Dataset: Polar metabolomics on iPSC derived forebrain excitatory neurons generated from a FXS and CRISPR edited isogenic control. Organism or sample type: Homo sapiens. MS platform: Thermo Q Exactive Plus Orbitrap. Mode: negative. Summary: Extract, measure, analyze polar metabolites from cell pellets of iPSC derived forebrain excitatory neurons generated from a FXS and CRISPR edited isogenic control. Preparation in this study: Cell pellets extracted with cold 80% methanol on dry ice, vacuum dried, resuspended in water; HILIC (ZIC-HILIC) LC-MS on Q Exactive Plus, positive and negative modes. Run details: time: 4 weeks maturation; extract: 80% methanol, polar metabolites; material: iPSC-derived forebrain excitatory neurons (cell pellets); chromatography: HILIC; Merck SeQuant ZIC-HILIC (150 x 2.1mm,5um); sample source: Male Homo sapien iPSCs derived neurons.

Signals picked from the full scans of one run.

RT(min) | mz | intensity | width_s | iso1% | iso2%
1.86 | 834.531 | 1.8e5 | 7 | 80 | -
1.86 | 857.520 | 1.7e5 | 7 | 70 | -
1.86 | 859.534 | 1.3e5 | 7 | - | -
1.86 | 860.544 | 1.3e5 | 7 | 86 | -
1.86 | 913.582 | 1.2e5 | 6 | - | -
1.86 | 451.452 | 1.2e5 | 7 | 33 | -
1.86 | 379.753 | 1.1e5 | 9 | 56 | -
1.86 | 135.038 | 1.0e5 | 13 | - | -
1.86 | 862.559 | 9.7e4 | 7 | - | -
1.86 | 98.396 | 7.7e4 | 6 | - | -
1.86 | 321.211 | 6.6e4 | 9 | - | -
1.86 | 226.084 | 5.4e4 | 42 | - | -
1.86 | 255.088 | 5.2e4 | 14 | - | -
1.86 | 423.421 | 5.1e4 | 10 | - | -
1.86 | 351.221 | 5.1e4 | 6 | - | -
1.86 | 547.283 | 5.0e4 | 7 | - | -
1.86 | 319.228 | 4.8e4 | 6 | - | -
1.86 | 409.405 | 1.4e5 | 7 | 40 | -
1.86 | 493.500 | 1.1e5 | 7 | 39 | -
1.86 | 392.761 | 9.2e4 | 8 | 45 | -
1.86 | 507.369 | 7.3e4 | 7 | - | -
1.86 | 437.437 | 6.1e4 | 9 | - | -
1.86 | 535.546 | 6.1e4 | 10 | 48 | -
1.86 | 337.205 | 6.0e4 | 11 | - | -
1.86 | 381.374 | 5.5e4 | 10 | - | -
1.86 | 323.190 | 4.9e4 | 6 | - | -
1.86 | 465.468 | 4.7e4 | 9 | 40 | -
1.86 | 491.484 | 4.2e4 | 9 | - | -
1.86 | 397.226 | 4.0e4 | 7 | - | -
1.86 | 521.530 | 4.0e4 | 7 | - | -
1.86 | 479.484 | 3.8e4 | 9 | - | -
1.86 | 507.515 | 3.5e4 | 6 | - | -
1.88 | 107.037 | 1.9e5 | 6 | - | -
1.88 | 758.499 | 1.1e5 | 7 | - | -
1.88 | 489.278 | 8.8e4 | 10 | - | -
1.88 | 367.358 | 8.3e4 | 11 | - | -
1.88 | 220.084 | 8.1e4 | 4 | - | -
1.88 | 305.216 | 6.7e4 | 10 | - | -
1.88 | 206.068 | 5.4e4 | 10 | - | -
1.88 | 295.119 | 5.1e4 | 4 | - | -
1.89 | 333.171 | 2.4e5 | 9 | 20 | -
1.89 | 309.174 | 1.7e5 | 8 | - | -
1.89 | 317.139 | 1.7e5 | 7 | - | -
1.89 | 422.230 | 1.1e5 | 9 | - | -
1.89 | 479.375 | 1.0e5 | 9 | - | -
1.89 | 429.374 | 1.0e5 | 10 | 26 | -
1.89 | 561.453 | 8.3e4 | 9 | - | -
1.89 | 341.270 | 7.6e4 | 10 | - | -
1.89 | 407.390 | 6.3e4 | 10 | - | -
1.89 | 395.390 | 6.3e4 | 7 | - | -
1.89 | 577.448 | 6.0e4 | 6 | - | -
1.89 | 467.447 | 4.6e4 | 6 | - | -
1.89 | 370.279 | 4.4e4 | 6 | - | -
1.89 | 381.231 | 4.1e4 | 9 | - | -
1.89 | 393.374 | 4.0e4 | 6 | - | -
1.89 | 519.369 | 3.7e4 | 7 | - | -
1.91 | 279.162 | 2.6e5 | 8 | - | -
1.91 | 535.522 | 1.8e5 | 9 | - | -
1.91 | 580.340 | 1.7e5 | 9 | 31 | -
1.91 | 369.301 | 1.6e5 | 9 | 26 | -
1.91 | 473.400 | 1.5e5 | 9 | 40 | -
1.91 | 239.060 | 1.4e5 | 12 | - | -
1.91 | 79.029 | 1.1e5 | 26 | - | -
1.91 | 778.575 | 9.5e4 | 10 | - | -
1.91 | 697.292 | 8.9e4 | 10 | - | -
1.91 | 329.249 | 6.1e4 | 11 | - | -
1.91 | 698.514 | 5.1e4 | 9 | - | -
1.91 | 577.593 | 4.8e4 | 7 | - | -
1.91 | 323.296 | 4.0e4 | 6 | - | -
1.91 | 564.345 | 1.7e5 | 9 | 53 | -
1.91 | 277.185 | 1.4e5 | 9 | - | -
1.91 | 353.200 | 8.9e4 | 10 | - | -
1.91 | 688.492 | 6.9e4 | 13 | - | -
1.91 | 540.272 | 6.2e4 | 9 | - | -
1.91 | 279.127 | 4.2e4 | 7 | - | -
1.91 | 353.342 | 4.2e4 | 10 | - | -
1.91 | 342.247 | 4.1e4 | 9 | - | -
1.91 | 313.275 | 4.1e4 | 4 | - | -
1.91 | 547.438 | 4.0e4 | 9 | - | -
1.91 | 309.122 | 3.9e4 | 7 | - | -
1.91 | 341.179 | 3.9e4 | 6 | - | -
1.91 | 545.458 | 3.6e4 | 6 | - | -
1.91 | 307.158 | 3.5e4 | 7 | - | -
1.93 | 388.156 | 1.9e5 | 10 | 28 | -
1.93 | 714.509 | 1.7e5 | 10 | - | -
1.93 | 314.247 | 1.5e5 | 9 | - | -
1.93 | 291.200 | 1.5e5 | 10 | - | -
1.93 | 776.562 | 1.4e5 | 7 | - | -
1.93 | 596.335 | 1.3e5 | 11 | 35 | -
1.93 | 562.521 | 1.2e5 | 9 | 32 | -
1.93 | 740.523 | 9.6e4 | 6 | - | -
1.93 | 321.220 | 9.5e4 | 10 | - | -
1.93 | 869.575 | 8.7e4 | 6 | - | -
1.93 | 565.448 | 8.5e4 | 10 | - | -
1.93 | 278.116 | 8.2e4 | 10 | - | -
1.93 | 70.816 | 8.0e4 | 7 | - | -
1.93 | 327.254 | 7.4e4 | 9 | - | -
1.93 | 231.100 | 7.1e4 | 10 | - | -
1.93 | 270.252 | 6.8e4 | 14 | - | -
1.93 | 333.280 | 6.7e4 | 10 | - | -
1.93 | 399.158 | 6.5e4 | 10 | - | -
1.93 | 255.191 | 6.3e4 | 7 | - | -
1.93 | 294.111 | 5.4e4 | 3 | - | -
1.93 | 543.442 | 1.5e5 | 11 | 53 | -
1.93 | 563.552 | 1.1e5 | 14 | 45 | -
1.93 | 223.028 | 9.5e4 | 13 | - | -
1.93 | 534.489 | 7.8e4 | 9 | 37 | -
1.93 | 238.072 | 6.7e4 | 9 | - | -
1.93 | 559.437 | 6.3e4 | 10 | - | -
1.93 | 508.474 | 6.2e4 | 7 | - | -
1.93 | 695.465 | 5.9e4 | 9 | - | -
1.93 | 293.212 | 5.2e4 | 10 | - | -
1.93 | 563.432 | 5.1e4 | 9 | - | -
1.93 | 309.280 | 5.0e4 | 7 | - | -
1.93 | 522.490 | 5.0e4 | 10 | - | -
1.93 | 550.521 | 4.6e4 | 10 | - | -
1.93 | 566.544 | 4.4e4 | 6 | - | -
1.93 | 599.501 | 3.9e4 | 10 | 51 | -
1.93 | 627.532 | 3.7e4 | 11 | - | -
1.93 | 285.223 | 3.6e4 | 9 | - | -
1.95 | 716.525 | 2.6e5 | 18 | 48 | -
1.95 | 742.541 | 2.1e5 | 19 | 46 | -
1.95 | 870.587 | 1.9e5 | 14 | 48 | -
1.95 | 267.233 | 9.0e4 | 15 | - | -
1.95 | 297.280 | 7.7e4 | 11 | - | -
1.95 | 313.079 | 7.0e4 | 11 | - | -
1.95 | 250.085 | 6.7e4 | 17 | - | -
1.95 | 199.098 | 6.5e4 | 42 | - | -
1.95 | 285.243 | 5.0e4 | 9 | - | -
1.95 | 311.259 | 4.5e4 | 4 | - | -
1.95 | 325.238 | 4.3e4 | 9 | - | -
1.95 | 315.137 | 4.3e4 | 7 | - | -
1.95 | 236.125 | 4.3e4 | 14 | - | -
1.96 | 283.111 | 1.1e5 | 9 | - | -
1.96 | 305.249 | 9.3e4 | 13 | - | -
1.96 | 278.177 | 6.8e4 | 10 | - | -
1.96 | 349.144 | 5.5e4 | 6 | - | -
1.96 | 698.295 | 3.4e4 | 6 | - | -
1.98 | 286.215 | 2.1e5 | 9 | - | -
1.98 | 565.540 | 1.9e5 | 10 | - | -
1.98 | 305.189 | 1.8e5 | 8 | - | -
1.98 | 868.573 | 1.6e5 | 11 | - | -
1.98 | 844.571 | 1.5e5 | 14 | - | -
1.98 | 738.510 | 1.3e5 | 11 | - | -
1.98 | 312.161 | 1.3e5 | 6 | - | -
1.98 | 283.228 | 1.1e5 | 10 | - | -
1.98 | 76.987 | 1.1e5 | 16 | - | -
1.98 | 816.540 | 1.0e5 | 7 | - | -
1.98 | 285.134 | 9.4e4 | 16 | - | -
1.98 | 264.161 | 8.2e4 | 5 | - | -
1.98 | 225.222 | 7.0e4 | 9 | - | -
1.98 | 307.204 | 1.5e5 | 9 | - | -
1.98 | 646.615 | 1.1e5 | 14 | 58 | -
1.98 | 287.106 | 9.9e4 | 7 | - | -
1.98 | 697.482 | 8.3e4 | 10 | - | -
1.98 | 643.435 | 5.7e4 | 10 | - | -
1.98 | 291.173 | 4.4e4 | 7 | - | -
1.98 | 336.327 | 3.6e4 | 7 | - | -
2.00 | 790.524 | 2.4e5 | 11 | - | -
2.00 | 282.252 | 2.2e5 | 14 | - | -
2.00 | 239.201 | 1.9e5 | 10 | - | -
2.00 | 848.600 | 1.5e5 | 16 | - | -
2.00 | 311.223 | 1.3e5 | 14 | - | -
2.00 | 225.186 | 1.2e5 | 10 | - | -
2.00 | 699.497 | 1.1e5 | 10 | - | -
2.00 | 243.116 | 9.4e4 | 9 | - | -
2.00 | 275.165 | 8.6e4 | 8 | - | -
2.00 | 247.170 | 7.2e4 | 10 | - | -
2.00 | 263.165 | 5.8e4 | 11 | - | -
2.00 | 283.147 | 4.4e4 | 6 | - | -
2.01 | 671.467 | 2.3e5 | 13 | 35 | -
2.01 | 645.451 | 2.1e5 | 14 | 43 | -
2.01 | 251.202 | 1.1e5 | 9 | - | -
2.01 | 295.228 | 1.1e5 | 12 | - | -
2.01 | 291.161 | 8.4e4 | 10 | - | -
2.01 | 299.223 | 6.7e4 | 10 | - | -
2.01 | 648.469 | 5.8e4 | 6 | - | -
2.01 | 669.451 | 5.0e4 | 10 | - | -
2.01 | 325.202 | 4.0e4 | 6 | - | -
2.02 | 195.138 | 1.5e5 | 10 | - | -
2.02 | 307.192 | 1.3e5 | 9 | - | -
2.02 | 674.485 | 1.3e5 | 21 | 29 | -
2.02 | 331.264 | 1.1e5 | 22 | - | -
2.02 | 257.212 | 1.1e5 | 10 | - | -
2.02 | 240.100 | 8.2e4 | 10 | - | -
2.02 | 311.150 | 8.2e4 | 10 | - | -
2.02 | 252.074 | 8.0e4 | 7 | - | -
2.02 | 282.111 | 7.8e4 | 13 | - | -
2.02 | 357.150 | 5.8e4 | 9 | - | -
2.02 | 329.234 | 5.6e4 | 23 | - | -
2.03 | 355.168 | 2.6e5 | 10 | 22 | -
2.03 | 249.186 | 2.3e5 | 9 | - | -
2.03 | 283.155 | 1.6e5 | 11 | - | -
2.03 | 283.192 | 1.4e5 | 10 | - | -
2.03 | 239.129 | 1.3e5 | 15 | - | -
2.03 | 241.181 | 1.2e5 | 13 | - | -
2.03 | 233.155 | 1.1e5 | 16 | - | -
2.03 | 556.305 | 1.0e5 | 11 | - | -
2.03 | 239.165 | 8.4e4 | 10 | - | -
2.03 | 299.202 | 7.2e4 | 6 | - | -
